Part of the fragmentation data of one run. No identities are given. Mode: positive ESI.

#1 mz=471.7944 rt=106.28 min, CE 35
208.963	9%,
347.723	8%,
366.144	10%,
381.758	17%,
385.693	10%,
395.375	8%,
400.749	18%,
408.345	11%,
425.986	14%,
426.702	12%,
430.652	39%,
431.661	51%,
432.843	16%,
434.401	24%,
435.505	36%,
441.118	17%,
443.948	11%,
451.394	15%,
453.239	47%,
453.906	100%,
454.749	26%,
460.159	59%

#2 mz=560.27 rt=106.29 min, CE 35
245.157	45%,
316.228	42%,
383.419	5%,
392.275	100%,
412.981	6%,
470.849	11%,
472.691	14%,
476.902	40%,
504.880	18%,
511.878	6%,
514.750	7%,
516.543	21%,
517.986	7%,
522.719	30%,
523.422	23%,
525.291	6%,
532.789	8%,
538.921	40%,
542.485	35%,
545.957	9%,
547.768	41%,
550.727	12%

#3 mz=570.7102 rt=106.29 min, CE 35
246.213	4%,
480.905	50%,
483.141	4%,
488.094	3%,
496.812	100%,
512.993	6%,
514.092	6%,
520.028	2%,
529.776	3%,
534.351	3%,
546.042	3%,
547.231	9%,
547.917	3%,
555.905	2%,
558.678	5%,
561.939	5%,
564.925	5%

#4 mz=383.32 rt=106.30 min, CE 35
123.162	46%,
136.894	11%,
172.970	16%,
183.071	16%,
211.225	18%,
239.049	92%,
283.695	10%,
293.773	15%,
300.351	16%,
323.895	29%,
339.887	23%,
340.910	27%,
342.022	63%,
353.930	15%,
354.919	45%,
358.217	16%,
360.329	31%,
362.655	52%,
365.171	92%,
369.157	100%,
377.036	10%,
378.191	16%

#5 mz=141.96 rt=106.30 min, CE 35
97.793	100%,
113.943	3%

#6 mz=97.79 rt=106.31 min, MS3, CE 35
56.934	100%,
72.825	86%

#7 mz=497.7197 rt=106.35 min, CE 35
284.157	9%,
323.181	4%,
337.817	9%,
351.155	45%,
352.241	4%,
357.948	3%,
391.925	20%,
409.124	9%,
412.318	4%,
435.857	2%,
451.680	38%,
452.531	4%,
456.410	9%,
460.515	16%,
461.471	27%,
468.802	8%,
475.079	100%,
479.492	25%,
480.441	23%,
483.967	25%,
484.744	13%,
488.393	15%

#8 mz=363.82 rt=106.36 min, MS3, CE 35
291.818	19%,
318.885	99%,
319.901	100%

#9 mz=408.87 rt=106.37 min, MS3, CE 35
318.908	100%,
336.869	6%,
364.085	3%

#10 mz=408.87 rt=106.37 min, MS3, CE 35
318.801	100%,
336.411	3%

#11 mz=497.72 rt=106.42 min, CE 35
167.098	4%,
228.072	8%,
366.335	10%,
369.210	18%,
399.020	6%,
406.923	4%,
409.809	12%,
413.396	19%,
420.014	5%,
428.318	7%,
443.217	15%,
450.838	34%,
451.879	9%,
456.737	46%,
461.440	100%,
474.065	28%,
476.828	21%,
480.485	27%,
483.335	4%,
486.052	13%,
492.492	20%

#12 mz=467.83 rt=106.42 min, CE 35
363.824	20%,
377.898	3%,
402.360	3%,
406.936	3%,
408.903	100%,
426.156	7%,
445.812	4%,
449.869	2%,
451.219	2%,
454.314	2%,
458.193	8%,
459.018	2%,
462.968	3%

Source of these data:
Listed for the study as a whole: food metagenome, blank sample
MS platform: LTQ-FT (Thermo Fisher Scientific)
Sample: organism: food metagenome; food: Cheeses (processed)
Study: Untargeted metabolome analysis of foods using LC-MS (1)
